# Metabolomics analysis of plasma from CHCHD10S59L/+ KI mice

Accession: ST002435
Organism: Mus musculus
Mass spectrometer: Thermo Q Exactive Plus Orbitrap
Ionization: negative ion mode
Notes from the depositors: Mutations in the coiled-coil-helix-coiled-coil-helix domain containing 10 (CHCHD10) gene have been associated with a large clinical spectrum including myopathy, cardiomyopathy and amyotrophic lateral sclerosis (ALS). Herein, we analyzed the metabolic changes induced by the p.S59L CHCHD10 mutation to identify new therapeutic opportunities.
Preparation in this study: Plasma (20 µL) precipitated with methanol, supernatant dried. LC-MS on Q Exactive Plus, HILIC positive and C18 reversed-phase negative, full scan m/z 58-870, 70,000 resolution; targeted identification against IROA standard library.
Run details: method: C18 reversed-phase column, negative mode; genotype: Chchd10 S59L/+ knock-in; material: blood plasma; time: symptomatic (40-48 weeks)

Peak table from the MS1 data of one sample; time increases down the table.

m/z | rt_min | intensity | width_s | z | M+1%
128.958 | 13.02 | 6.6e4 | 4 | - | -
150.947 | 13.02 | 6.3e4 | 20 | - | -
577.350 | 13.02 | 5.8e4 | 2 | - | -
292.987 | 13.02 | 6.4e4 | 29 | - | -
558.167 | 13.02 | 5.9e4 | 6 | - | -
534.862 | 13.02 | 5.4e4 | 12 | - | -
483.159 | 13.02 | 9.3e4 | 16 | - | -
134.046 | 13.02 | 7.0e4 | 5 | - | -
385.297 | 13.02 | 6.0e4 | 5 | - | -
560.887 | 13.03 | 7.3e4 | 3 | - | -
598.855 | 13.03 | 6.3e4 | 6 | - | -
339.254 | 13.03 | 6.1e4 | 3 | - | -
271.192 | 13.03 | 5.7e4 | 6 | - | -
146.923 | 13.03 | 1.4e5 | 2 | - | -
364.938 | 13.03 | 6.4e4 | 20 | - | -
481.384 | 13.04 | 9.1e4 | 13 | - | -
485.349 | 13.04 | 8.1e4 | 3 | - | -
523.431 | 13.04 | 8.1e4 | 9 | - | -
392.870 | 13.05 | 6.9e4 | 26 | - | -
708.827 | 13.05 | 5.4e4 | 4 | - | -
285.227 | 13.06 | 9.7e4 | 2 | - | -
325.200 | 13.06 | 2.4e5 | 3 | - | -
146.922 | 13.06 | 9.2e4 | 1 | - | -
243.160 | 13.06 | 6.5e4 | 7 | - | -
393.187 | 13.07 | 1.1e5 | 2 | - | -
352.211 | 13.07 | 9.2e4 | 2 | - | -
319.205 | 13.07 | 6.7e4 | 19 | - | -
146.922 | 13.07 | 1.2e5 | 3 | - | -
668.841 | 13.07 | 6.1e4 | 3 | - | -
400.910 | 13.07 | 6.0e4 | 14 | - | -
362.875 | 13.07 | 5.5e4 | 7 | - | -
194.924 | 13.08 | 2.5e5 | 165 | - | -
115.887 | 13.08 | 9.0e4 | 6 | - | -
112.953 | 13.08 | 5.8e4 | 7 | - | -
468.897 | 13.08 | 5.6e4 | 16 | - | -
323.154 | 13.08 | 1.4e5 | 12 | - | -
339.912 | 13.08 | 7.0e4 | 15 | - | -
401.255 | 13.08 | 7.0e4 | 6 | - | -
229.144 | 13.08 | 6.3e4 | 10 | - | -
191.946 | 13.08 | 6.0e4 | 15 | - | -
719.860 | 13.08 | 5.7e4 | 6 | - | -
115.954 | 13.09 | 5.9e4 | 3 | - | -
448.911 | 13.09 | 5.4e4 | 13 | - | -
403.208 | 13.10 | 2.6e5 | 2 | 1 | 16
471.196 | 13.10 | 1.3e5 | 3 | - | -
571.289 | 13.10 | 1.2e5 | 16 | - | -
397.192 | 13.10 | 9.0e4 | 2 | - | -
539.183 | 13.10 | 8.0e4 | 2 | - | -
161.979 | 13.10 | 7.5e4 | 20 | - | -
438.875 | 13.10 | 6.1e4 | 3 | - | -
465.179 | 13.10 | 6.8e4 | 3 | - | -
415.271 | 13.11 | 1.1e5 | 3 | - | -
129.055 | 13.11 | 5.4e4 | 2 | - | -
441.316 | 13.11 | 5.5e4 | 5 | - | -
421.282 | 13.12 | 1.4e5 | 2 | - | -
464.879 | 13.12 | 1.7e5 | 62 | - | -
645.855 | 13.12 | 5.5e4 | 2 | - | -
570.847 | 13.12 | 5.5e4 | 10 | - | -
146.923 | 13.13 | 1.2e5 | 3 | - | -
115.952 | 13.13 | 1.1e5 | 5 | - | -
113.016 | 13.13 | 7.2e4 | 5 | - | -
577.351 | 13.13 | 5.6e4 | 10 | - | -
610.379 | 13.13 | 5.5e4 | 17 | - | -
441.893 | 13.13 | 5.3e4 | 7 | - | -
115.906 | 13.14 | 2.5e5 | 2 | - | -
130.928 | 13.14 | 1.0e5 | 3 | - | -
286.970 | 13.14 | 5.3e4 | 5 | - | -
598.855 | 13.15 | 5.6e4 | 5 | - | -
609.377 | 13.15 | 1.2e5 | 11 | - | -
433.236 | 13.15 | 1.1e5 | 3 | - | -
385.260 | 13.15 | 1.2e5 | 3 | - | -
177.040 | 13.15 | 6.5e4 | 28 | - | -
285.244 | 13.16 | 1.0e5 | 4 | - | -
365.231 | 13.16 | 9.7e4 | 6 | - | -
369.244 | 13.16 | 7.6e4 | 3 | - | -
114.989 | 13.16 | 2.1e5 | 17 | - | -
299.223 | 13.16 | 9.0e4 | 2 | - | -
328.250 | 13.16 | 6.8e4 | 4 | - | -
298.239 | 13.17 | 1.5e5 | 3 | - | -
557.232 | 13.17 | 6.5e4 | 3 | - | -
295.955 | 13.17 | 6.1e4 | 5 | - | -
509.880 | 13.17 | 5.4e4 | 8 | - | -
146.938 | 13.17 | 1.4e5 | 24 | - | -
83.929 | 13.17 | 5.6e4 | 5 | - | -
337.200 | 13.18 | 2.7e5 | 3 | 1 | 19
489.245 | 13.18 | 1.5e5 | 3 | - | -
405.187 | 13.18 | 9.2e4 | 2 | - | -
256.846 | 13.18 | 6.7e4 | 11 | - | -
115.887 | 13.18 | 8.8e4 | 3 | - | -
662.825 | 13.18 | 6.0e4 | 2 | - | -
473.175 | 13.18 | 5.4e4 | 2 | - | -
283.228 | 13.19 | 1.4e5 | 6 | - | -
96.968 | 13.19 | 5.9e4 | 31 | - | -
146.923 | 13.19 | 1.0e5 | 5 | - | -
215.846 | 13.19 | 6.1e4 | 8 | - | -
489.362 | 13.19 | 5.5e4 | 2 | - | -
415.271 | 13.20 | 1.6e5 | 3 | - | -
391.253 | 13.20 | 1.2e5 | 6 | - | -
435.234 | 13.20 | 1.1e5 | 5 | - | -
311.133 | 13.20 | 5.9e4 | 20 | - | -
